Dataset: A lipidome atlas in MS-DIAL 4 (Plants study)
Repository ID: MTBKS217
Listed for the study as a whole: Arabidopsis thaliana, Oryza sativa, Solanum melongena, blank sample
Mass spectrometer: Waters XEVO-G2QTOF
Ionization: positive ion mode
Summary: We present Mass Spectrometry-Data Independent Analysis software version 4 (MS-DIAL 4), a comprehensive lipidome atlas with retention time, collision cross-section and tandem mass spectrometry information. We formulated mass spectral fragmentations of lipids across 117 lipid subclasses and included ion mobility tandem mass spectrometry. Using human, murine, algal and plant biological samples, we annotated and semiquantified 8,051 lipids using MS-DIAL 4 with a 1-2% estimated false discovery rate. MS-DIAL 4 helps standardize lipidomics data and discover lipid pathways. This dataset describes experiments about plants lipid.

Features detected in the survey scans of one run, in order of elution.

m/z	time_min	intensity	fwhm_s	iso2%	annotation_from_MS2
731.5388	4.16	3.9e3	11	-
770.5744	4.20	3.1e5	9	-
1475.0877	4.20	3.8e4	9	-
591.4961	4.20	1.5e4	9	-
1469.0603	4.20	1.3e4	22	-
728.5202	4.20	1.1e4	13	-
1471.0743	4.20	7.8e3	13	39
1543.1535	4.20	5.6e3	7	-
716.5207	4.24	1.0e6	11	10
796.5923	4.24	1.8e5	7	-
1474.0767	4.24	1.4e4	19	-
1500.0968	4.24	1.1e4	13	-
746.5670	4.24	1.0e4	17	-
960.6618	4.27	7.3e4	7	18
951.5831	4.27	2.5e4	13	-
439.4508	4.27	1.7e4	6	-
706.5380	4.27	6.8e3	8	-
919.5566	4.27	5.5e3	9	-
1458.0557	4.27	4.7e3	8	-
554.5130	4.27	4.2e3	7	-
965.6133	4.27	4.1e3	11	-
784.5837	4.31	9.4e5	8	13
842.6364	4.31	8.9e3	11	6
1569.1647	4.31	6.6e3	8	-
788.5952	4.31	4.8e3	11	-
1526.1120	4.31	4.6e3	8	-
806.5708	4.31	3.2e3	13	-
936.6613	4.34	1.6e5	13	-
630.5078	4.34	1.4e5	6	-	DG 36:6, C39H64O5 [M+NH4]+
810.5993	4.34	4.6e4	8	-	PC 38:4, C46H84NO8P [M+H]+
734.5681	4.34	3.8e4	8	-
923.5157	4.34	4.1e3	13	-
826.5953	4.34	3.4e3	8	20
764.5286	4.34	3.3e3	13	-
742.5371	4.38	1.9e5	9	12	PE 36:3, C41H76NO8P [M+H]+
812.6123	4.38	4.7e4	9	-
748.5822	4.38	2.7e4	13	-
768.5599	4.38	2.6e4	11	-
429.3717	4.38	1.7e4	9	-
732.5514	4.38	1.5e4	9	-
421.4402	4.38	4.3e3	15	-
551.4220	4.38	2.9e3	13	-
760.5828	4.41	5.4e5	9	12	PC 34:1, C42H82NO8P [M+H]+
772.5895	4.41	1.9e5	9	27	C43H83NO8P+
430.3791	4.41	2.5e4	7	-
868.6548	4.41	1.9e4	11	16
730.5347	4.41	1.7e4	9	-
925.5244	4.41	4.8e3	11	-
437.4346	4.45	5.2e3	9	-
962.6759	4.49	2.0e4	8	-
718.5356	4.49	1.9e4	8	-
907.5202	4.52	1.0e6	8	38
906.5130	4.52	2.7e4	8	-
568.4249	4.52	3.8e3	8	-
606.5081	4.52	3.5e3	12	-
786.5987	4.59	3.7e5	10	14	PC 36:2, C44H84NO8P [M+H]+
798.6064	4.59	2.7e4	12	-
896.6712	4.59	7.6e3	12	-
632.5234	4.62	1.4e5	9	10	DG 36:5, C39H66O5 [M+NH4]+
744.5527	4.62	8.6e4	10	14
812.6157	4.62	2.4e4	14	-	PC 38:3, C46H86NO8P [M+H]+
814.6286	4.62	1.6e4	9	15
615.4971	4.62	7.2e3	13	-
938.6746	4.65	2.8e4	9	-
828.6502	4.65	7.0e3	7	-
780.5577	4.70	8.9e3	12	-
775.6114	4.73	3.8e4	7	-
421.4406	4.73	3.3e3	18	-
907.5208	4.76	1.4e5	8	43
905.5784	4.76	8.0e3	6	-
569.4340	4.76	6.1e3	12	-
568.4269	4.76	4.3e3	12	-
802.6369	4.76	3.5e3	14	-
776.6141	4.79	3.4e4	10	13
770.5677	4.79	7.2e3	7	-
608.5245	4.82	2.5e5	9	9
650.5639	4.82	6.6e3	7	-
527.4822	4.82	3.3e3	12	-
816.6553	4.86	7.4e4	6	-	C46H89NO10 [M+H]+
788.6158	4.86	4.8e4	8	-	PC 36:1, C44H86NO8P [M+H]+
591.4969	4.86	1.1e4	9	-
800.6235	4.86	9.5e3	8	-
649.5507	4.86	7.3e3	13	-
842.6711	4.89	2.2e5	8	16	C48H92NO10+
634.5401	4.89	1.4e5	9	12
864.6532	4.89	5.8e3	10	-
675.5667	4.89	5.6e3	9	-
676.5772	4.89	4.4e3	8	-
617.5128	4.92	6.3e3	8	-
573.4899	4.92	4.7e3	10	-
451.3571	4.95	9.3e3	7	-
599.5035	4.95	5.9e3	7	-
452.3590	4.95	5.2e3	5	-
639.4970	4.95	4.9e3	8	-
486.4515	4.95	2.9e3	5	-
891.5262	4.98	5.3e4	5	35
890.5186	4.98	1.4e4	4	-
800.6536	4.98	3.0e3	5	-
852.6473	4.99	2.8e3	11	-
660.5543	5.00	6.1e3	6	-
391.2838	5.02	8.3e3	62	-
814.6318	5.03	9.1e3	8	18
535.4700	5.03	6.2e3	4	5
552.4977	5.03	3.0e3	4	-
533.4559	5.04	7.6e3	6	-
550.4821	5.04	5.2e3	4	-
429.3710	5.04	5.9e3	9	8
810.5994	5.04	5.9e3	4	-
463.4116	5.04	4.7e3	2	-
772.5831	5.06	1.4e4	6	13
830.6699	5.08	8.5e3	5	15
909.5362	5.08	5.6e3	9	37
1022.6038	5.08	3.7e3	5	-
756.5485	5.08	3.7e3	10	-
610.5395	5.11	2.1e5	8	9	DG 34:2, C37H68O5 [M+NH4]+
663.4524	5.11	5.2e4	6	11
680.4793	5.11	3.7e4	6	11	C42H67NO4P+
856.6844	5.11	9.8e3	6	-
721.5077	5.11	8.7e3	8	-
722.5136	5.11	6.7e3	7	-
903.5635	5.11	6.0e3	7	-
313.2723	5.11	5.0e3	6	-
593.5140	5.11	4.8e3	10	-
1208.0000	5.11	4.3e3	7	-
631.4674	5.11	3.5e3	8	-
615.4941	5.13	1.1e4	8	-
652.5764	5.13	6.7e3	7	-
651.5641	5.13	6.1e3	8	-
926.5442	5.13	2.9e3	10	-
535.4715	5.16	2.4e4	7	-
996.7170	5.16	9.4e3	6	-
925.5344	5.16	3.1e3	13	-
885.5515	5.19	1.5e5	6	21
636.5546	5.19	5.0e4	7	-	DG 36:3, C39H70O5 [M+NH4]+
575.5020	5.19	1.5e4	7	8
654.5980	5.22	7.7e3	7	-
893.5418	5.27	1.8e6	10	36
894.6349	5.27	1.5e4	16	-
895.6333	5.27	1.5e4	10	-
894.8904	5.27	1.4e4	4	-
893.8748	5.27	1.2e4	6	-
1340.3064	5.27	5.2e3	6	-
680.6174	5.27	3.8e3	8	-
893.9355	5.27	3.1e3	6	-
892.5348	5.29	1.4e5	8	-
937.5330	5.29	7.8e3	8	-
891.5280	5.29	4.2e3	8	-
844.6859	5.32	1.1e5	6	18	C48H93NO10 [M+H]+
870.7021	5.32	2.4e4	6	20
907.5227	5.32	7.2e3	12	-
570.4423	5.32	7.0e3	11	-
812.6201	5.32	5.0e3	11	-
552.4306	5.35	3.0e4	18	14
580.5435	5.35	2.1e4	8	-
662.5700	5.40	2.5e4	11	-	DG 38:4, C41H72O5 [M+NH4]+
853.6658	5.40	7.2e3	6	-
586.5377	5.43	4.2e3	10	-
782.6446	5.43	4.0e3	10	-
612.5547	5.46	2.1e4	7	-
682.6330	5.46	3.7e3	13	-
668.6171	5.48	3.4e3	9	-
784.6579	5.51	7.9e4	9	17
749.6207	5.51	3.3e4	7	-
535.4280	5.51	1.5e4	14	8
545.5053	5.51	1.2e4	11	-
664.6195	5.51	5.5e3	5	-
825.6796	5.51	5.5e3	12	-
867.5380	5.51	4.5e3	7	-
875.5301	5.51	4.0e3	14	-
768.6381	5.51	3.0e3	7	-
1024.7430	5.55	5.4e4	10	23
800.6144	5.55	4.3e4	7	15	PE 40:2, C45H86NO8P [M+H]+
826.6297	5.55	2.4e4	8	-	C47H88NO8P [M+H]+
840.6692	5.55	1.5e4	8	39
858.6999	5.55	9.8e3	7	-
893.5393	5.58	2.7e5	9	42
491.4446	5.58	3.3e4	9	-
638.5705	5.58	2.7e4	12	11	DG 36:2, C39H72O5 [M+NH4]+
892.5333	5.62	1.8e4	14	-
664.5868	5.66	5.4e4	8	13	DG 38:3, C41H74O5 [M+NH4]+
551.4218	5.66	3.0e3	14	-
563.5022	5.69	2.9e4	8	-
590.5499	5.69	5.0e3	8	-
854.6851	5.72	1.1e5	8	18	C53H92NO7+
682.6327	5.72	6.9e4	6	-
859.6401	5.72	5.4e3	8	20
816.6590	5.72	5.0e3	11	-
629.5495	5.72	3.6e3	8	-
826.6304	5.76	2.5e4	7	-	PE 42:3, C47H88NO8P [M+H]+
868.6761	5.76	6.8e3	11	16
814.6318	5.79	5.6e3	8	-
872.7163	5.81	8.8e4	6	15	C50H97NO10 [M+H]+
1026.7609	5.81	1.7e4	8	25
898.7320	5.81	8.5e3	6	-
894.6985	5.81	6.9e3	6	-
887.5629	5.81	5.1e3	9	-
873.5757	5.81	4.6e3	17	-
690.6012	5.81	4.4e3	9	-
869.5560	5.84	3.3e4	6	-
505.4597	5.84	6.1e3	6	-
1001.7617	5.84	3.8e3	11	-
842.6828	5.86	1.6e4	6	17
1052.7740	5.89	3.9e4	6	24
1057.7314	5.89	4.1e3	5	-
830.6834	5.93	3.9e4	7	20	C51H92NO7+
684.6476	5.93	6.8e3	7	-
835.6379	5.93	3.5e3	5	-
640.5837	5.95	1.2e4	9	-
758.2190	5.95	2.7e3	6	-
666.6296	5.98	4.7e4	5	-
798.6371	5.98	1.1e4	9	27
692.6521	5.98	5.1e3	7	-
856.7003	6.01	1.1e5	8	19	*OCC1OC(OC2CCC3(C)C(=CCC4C3CCC3(C)C(C(C)CCC(CC)C(C)C)CCC43)C2)C(O)C(O)C1O with * = one 18:2 acyl chain, C53H90O7 [M+NH4]+
722.6454	6.01	7.3e3	6	-
861.6553	6.01	4.2e3	8	-
407.3667	6.01	3.5e3	13	-
828.6455	6.04	6.6e4	9	-	PE 42:2, C47H90NO8P [M+H]+
1002.7643	6.04	1.5e4	9	14
886.7345	6.04	1.2e4	12	-
519.4761	6.09	9.4e4	6	7
818.6840	6.09	6.2e4	8	18	Glucopyranoside, (3beta,24R)-ergost-5-en-3-yl, 6-hexadecanoate, C50H88O7 [M+NH4]+
1028.7834	6.09	4.4e3	12	-
873.9014	6.12	2.3e4	5	-
871.8198	6.12	5.2e3	10	-
929.6260	6.12	4.4e3	8	-
648.5346	6.12	3.4e3	10	-
874.4077	6.12	2.9e3	8	-
871.5724	6.15	3.1e6	10	19
872.6683	6.15	1.8e4	8	-
871.9611	6.15	1.1e4	8	-
870.5677	6.15	6.1e3	14	-
561.4871	6.15	4.7e3	8	-
692.6161	6.15	3.8e3	14	-
872.1661	6.15	3.1e3	10	-
648.6063	6.18	3.3e4	7	14
1054.7932	6.18	1.0e4	7	-
844.7008	6.18	4.4e3	8	-
591.5342	6.21	1.5e4	8	-
747.6067	6.21	9.6e3	16	-
832.7014	6.24	2.3e5	9	18	Sitoindoside I, C51H90O7 [M+NH4]+
782.6440	6.24	3.6e4	9	21
710.6643	6.24	2.6e4	9	16
694.6141	6.24	1.3e4	9	-
569.4335	6.24	1.3e4	10	4
397.3819	6.24	1.0e4	9	-
568.4252	6.24	6.7e3	10	-
837.6579	6.24	6.1e3	9	-
401.2886	6.24	4.2e3	9	-
165.1281	6.24	3.3e3	9	-
900.7478	6.28	2.4e4	7	-
595.5640	6.28	8.2e3	7	-
551.5424	6.28	5.5e3	11	-
842.6648	6.28	5.2e3	9	-
568.5670	6.28	4.9e3	7	-
440.4821	6.32	6.4e4	9	-
423.4550	6.32	2.6e4	9	-
858.7159	6.32	1.6e4	12	22
392.2860	6.32	2.9e3	46	-
893.5449	6.35	6.7e3	29	-
871.3922	6.35	3.7e3	9	-
1460.9562	6.35	3.5e3	12	-
586.5901	6.39	1.3e4	7	-
409.3825	6.39	9.0e3	8	-
1030.7923	6.39	8.6e3	11	-
609.5560	6.39	7.8e3	8	-
533.4909	6.39	4.4e3	7	-
608.5419	6.39	3.2e3	12	-
744.5939	6.41	5.1e3	6	-
884.7452	6.41	4.5e3	10	-
648.6068	6.43	2.4e4	6	12
668.6191	6.45	4.5e3	8	-
908.7369	6.45	3.3e3	8	-
546.5241	6.48	9.8e4	7	-
268.2272	6.48	3.7e4	7	-
529.4973	6.48	2.0e4	7	-
553.4380	6.52	3.2e4	20	7
552.4313	6.52	1.6e4	16	-
856.6782	6.52	6.2e3	6	-
784.6552	6.52	4.3e3	13	-
846.7168	6.52	3.1e3	12	-
680.5964	6.56	2.4e4	6	14
1462.9730	6.58	3.4e3	9	49
782.6427	6.59	8.7e3	10	-
814.6692	6.62	4.8e3	5	-
615.5342	6.62	3.5e3	6	-
547.5070	6.64	6.4e4	5	-
605.5592	6.64	4.2e3	10	-
569.4890	6.64	3.5e3	5	-
606.5776	6.64	3.0e3	5	-
589.5159	6.65	3.6e3	6	-
630.5781	6.65	3.2e3	5	-
696.6851	6.67	5.4e3	6	-
750.6381	6.68	4.5e3	6	16
860.7308	6.70	1.9e4	5	18
865.6841	6.72	3.4e3	7	-
619.5631	6.72	3.1e3	6	-
708.6848	6.73	2.8e3	4	-
910.7473	6.74	3.0e3	4	23
722.6449	6.78	4.5e3	6	-
850.6157	6.79	8.8e3	5	25
623.5974	6.79	6.6e3	6	-
596.5967	6.81	1.9e4	8	12
579.5699	6.81	1.7e4	8	-
637.6216	6.83	3.0e3	8	-
862.6894	6.87	8.5e3	5	-
749.6211	6.87	4.0e3	12	-
636.5734	6.87	3.9e3	8	-
716.6696	6.89	1.3e5	5	15
437.4743	6.89	1.1e4	7	-
805.5398	6.89	6.1e3	4	97
479.5177	6.89	6.1e3	7	8
698.6484	6.90	6.7e3	8	-
436.4877	6.90	5.5e3	5	-
681.6203	6.90	4.8e3	4	-
637.5899	6.92	6.1e3	7	-
409.3823	6.94	9.5e3	7	-
574.5550	6.97	1.1e5	6	9
864.6298	6.97	8.5e4	6	23
296.2586	6.97	3.5e4	6	-
557.5282	6.97	1.5e4	6	9
922.6794	6.97	4.1e3	6	-
722.6945	6.97	3.7e3	6	-
628.5848	7.00	2.9e3	5	-
519.5114	7.05	4.2e3	4	-
391.2834	7.06	8.9e3	131	6
714.6530	7.06	9.4e3	4	-
708.6272	7.06	3.0e3	5	-
654.6526	7.09	2.9e4	5	11
855.5145	7.11	6.5e3	4	-
749.6165	7.11	5.8e3	6	-
724.6579	7.11	2.9e3	7	-
766.6466	7.12	4.7e4	6	-
575.5376	7.12	1.5e4	6	-
857.5188	7.12	8.2e3	4	-
748.6133	7.12	5.7e3	4	-
676.6004	7.15	1.8e4	6	-
864.7061	7.15	1.0e4	6	20	C55H94NO6+
941.6435	7.15	7.1e3	6	23
812.6516	7.18	1.4e5	6	19
853.6794	7.18	1.5e4	6	-
795.6264	7.18	9.8e3	6	-
903.5219	7.18	3.9e3	9	-
901.5212	7.18	3.4e3	10	-
698.5847	7.20	1.0e4	8	-
658.6119	7.20	5.6e3	9	-
768.6631	7.23	1.2e5	6	16	C53H86NO2+
857.5322	7.23	1.1e4	10	-
859.5348	7.23	1.1e4	6	-
751.6344	7.23	9.2e3	5	-
750.6280	7.23	8.3e3	6	-
931.7422	7.23	5.6e3	8	-
890.7204	7.26	9.4e4	6	22
932.7572	7.26	4.4e3	6	-
652.6365	7.28	4.3e3	7	-
576.5696	7.31	5.3e4	5	9
298.2737	7.31	2.0e4	5	3
559.5422	7.31	9.4e3	5	7
607.6011	7.31	7.7e3	8	8
624.6265	7.33	1.0e4	8	13
666.5799	7.33	8.3e3	5	8
594.4787	7.35	2.9e3	13	-
840.7061	7.40	6.8e3	4	18
794.6994	7.40	3.0e3	4	-
866.7215	7.43	1.2e4	6	18	C55H96NO6+
1016.8423	7.43	7.1e3	7	-
940.7920	7.43	4.0e3	4	-
409.3813	7.46	1.3e4	6	-
665.6211	7.46	9.8e3	6	-
614.5799	7.50	2.9e3	6	-
892.7369	7.52	1.9e5	7	20	TG 54:8, C57H94O6 [M+NH4]+
933.7648	7.52	1.4e4	7	-	C59H101N2O6+
897.6907	7.52	4.6e3	5	-
784.7309	7.54	1.5e4	6	-
680.5925	7.54	2.9e3	7	-
634.5559	7.56	1.8e4	6	-
367.3363	7.56	1.3e4	6	-
704.6348	7.59	1.7e4	6	-
918.7569	7.63	4.9e3	3	-
578.5874	7.65	8.5e3	6	-
300.2909	7.65	4.7e3	5	-
842.7207	7.66	7.8e3	8	-
820.7161	7.68	1.2e4	5	21
821.7175	7.68	7.2e3	8	-
537.4424	7.70	1.4e5	9	8
536.4367	7.70	1.3e5	20	-
581.4344	7.70	1.3e4	8	12
686.6432	7.70	9.5e3	6	-
535.4290	7.70	9.4e3	18	-
553.4407	7.70	5.3e3	7	-
726.6954	7.72	6.8e3	6	-
722.7166	7.75	3.1e3	9	-
654.6175	7.75	2.9e3	8	-
868.7360	7.77	1.2e5	7	20	TG 52:6, C55H94O6 [M+NH4]+
909.7635	7.77	9.9e3	6	-
894.7518	7.79	2.3e5	6	20
935.7784	7.79	1.7e4	7	-
665.6780	7.79	4.8e3	6	-
899.7054	7.79	4.8e3	7	-
856.7402	7.82	3.0e3	8	-
744.6632	7.84	4.7e3	8	-
